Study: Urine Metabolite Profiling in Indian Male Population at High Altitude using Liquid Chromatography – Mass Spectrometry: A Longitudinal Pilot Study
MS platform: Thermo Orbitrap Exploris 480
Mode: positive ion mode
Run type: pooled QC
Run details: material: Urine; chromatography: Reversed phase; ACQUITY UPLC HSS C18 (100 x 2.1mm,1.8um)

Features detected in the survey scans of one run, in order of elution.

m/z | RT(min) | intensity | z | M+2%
163.0755 | 7.40 | 1.1e7 | - | -
438.2338 | 7.40 | 8.8e6 | - | -
321.1812 | 7.40 | 8.4e6 | 1 | -
548.3070 | 7.40 | 8.4e6 | 1 | -
426.1950 | 7.40 | 6.5e6 | - | -
273.1699 | 7.40 | 5.7e6 | - | -
373.2224 | 7.40 | 4.4e6 | - | -
179.1431 | 7.40 | 4.0e6 | - | -
287.2372 | 7.40 | 3.7e6 | - | -
161.1326 | 7.40 | 3.4e6 | - | -
567.3154 | 7.40 | 3.0e6 | - | -
495.2230 | 7.42 | 2.1e7 | 1 | -
572.2706 | 7.42 | 1.5e7 | 1 | -
298.1838 | 7.42 | 1.3e7 | 1 | -
382.2592 | 7.42 | 8.8e6 | - | -
428.3011 | 7.42 | 8.6e6 | - | -
643.3806 | 7.42 | 7.5e6 | - | -
253.1801 | 7.42 | 7.3e6 | - | -
513.2335 | 7.42 | 6.1e6 | - | -
319.1906 | 7.42 | 5.9e6 | - | -
557.2708 | 7.42 | 5.4e6 | - | -
318.1377 | 7.42 | 5.2e6 | - | -
530.2599 | 7.42 | 4.7e6 | - | -
516.2445 | 7.42 | 4.0e6 | - | -
463.2694 | 7.42 | 3.9e6 | - | -
269.2266 | 7.42 | 3.8e6 | - | -
373.2739 | 7.42 | 3.4e6 | - | -
586.3589 | 7.42 | 3.4e6 | - | -
645.3596 | 7.42 | 2.3e6 | - | -
354.1010 | 7.43 | 2.0e7 | 1 | -
555.3280 | 7.43 | 1.0e7 | - | -
626.3530 | 7.43 | 9.2e6 | 1 | -
318.2100 | 7.43 | 7.2e6 | 1 | -
532.3122 | 7.43 | 7.0e6 | - | -
311.1967 | 7.43 | 6.0e6 | - | -
135.0805 | 7.43 | 5.6e6 | - | -
267.1593 | 7.43 | 4.9e6 | - | -
433.2592 | 7.43 | 4.5e6 | - | -
340.1945 | 7.43 | 3.3e6 | - | -
257.2266 | 7.45 | 2.1e7 | 1 | -
445.2437 | 7.45 | 9.3e6 | - | -
530.3329 | 7.45 | 6.8e6 | - | -
523.2866 | 7.45 | 6.6e6 | - | -
477.2851 | 7.45 | 4.5e6 | - | -
454.2441 | 7.45 | 4.0e6 | - | -
323.1859 | 7.45 | 4.0e6 | - | -
522.2452 | 7.45 | 3.9e6 | - | -
466.1979 | 7.45 | 3.8e6 | - | -
394.2230 | 7.45 | 3.6e6 | - | -
427.2331 | 7.45 | 3.4e6 | - | -
269.2113 | 7.45 | 3.2e6 | - | -
485.2366 | 7.45 | 3.1e6 | - | -
287.2219 | 7.45 | 3.0e6 | - | -
226.1440 | 7.45 | 2.7e6 | - | -
414.1950 | 7.45 | 2.4e6 | - | -
428.2284 | 7.47 | 1.7e7 | 1 | -
436.2546 | 7.47 | 1.7e7 | 1 | -
219.1745 | 7.47 | 1.3e7 | 1 | -
215.1432 | 7.47 | 1.2e7 | - | -
405.2640 | 7.47 | 9.5e6 | - | -
417.2125 | 7.47 | 9.4e6 | - | -
466.3169 | 7.47 | 8.4e6 | 1 | -
431.1682 | 7.47 | 8.3e6 | 1 | -
119.0856 | 7.47 | 8.2e6 | - | -
249.1851 | 7.47 | 6.5e6 | - | -
502.2652 | 7.47 | 5.6e6 | - | -
251.2008 | 7.47 | 4.7e6 | - | -
360.1844 | 7.47 | 3.7e6 | - | -
337.2125 | 7.47 | 3.3e6 | - | -
334.1686 | 7.47 | 3.2e6 | - | -
320.1529 | 7.47 | 2.9e6 | - | -
477.2449 | 7.47 | 2.7e6 | - | -
448.3063 | 7.47 | 2.4e6 | - | -
187.1483 | 7.47 | 2.3e6 | - | -
323.1968 | 7.48 | 2.0e7 | 1 | -
485.2135 | 7.48 | 1.0e7 | - | -
434.2389 | 7.48 | 1.0e7 | 1 | -
350.2329 | 7.48 | 9.5e6 | 1 | -
646.4164 | 7.48 | 9.1e6 | 1 | -
529.2944 | 7.48 | 8.2e6 | - | -
241.1800 | 7.48 | 7.0e6 | - | -
378.1738 | 7.48 | 5.7e6 | - | -
149.0962 | 7.48 | 4.7e6 | - | -
121.1012 | 7.48 | 3.8e6 | - | -
479.2596 | 7.48 | 3.0e6 | - | -
395.2430 | 7.48 | 2.6e6 | - | -
441.2112 | 7.48 | 2.5e6 | - | -
439.1957 | 7.48 | 2.5e6 | - | -
487.2291 | 7.50 | 1.1e7 | 1 | -
493.2438 | 7.50 | 1.0e7 | - | -
323.2583 | 7.50 | 9.3e6 | - | -
302.1964 | 7.50 | 7.8e6 | - | -
305.2477 | 7.50 | 6.2e6 | - | -
364.2486 | 7.50 | 5.8e6 | - | -
284.1859 | 7.50 | 5.4e6 | - | -
306.1738 | 7.50 | 5.3e6 | - | -
317.2114 | 7.50 | 4.7e6 | - | -
519.3171 | 7.50 | 3.9e6 | - | -
263.2120 | 7.50 | 3.8e6 | - | -
460.2546 | 7.50 | 3.5e6 | - | -
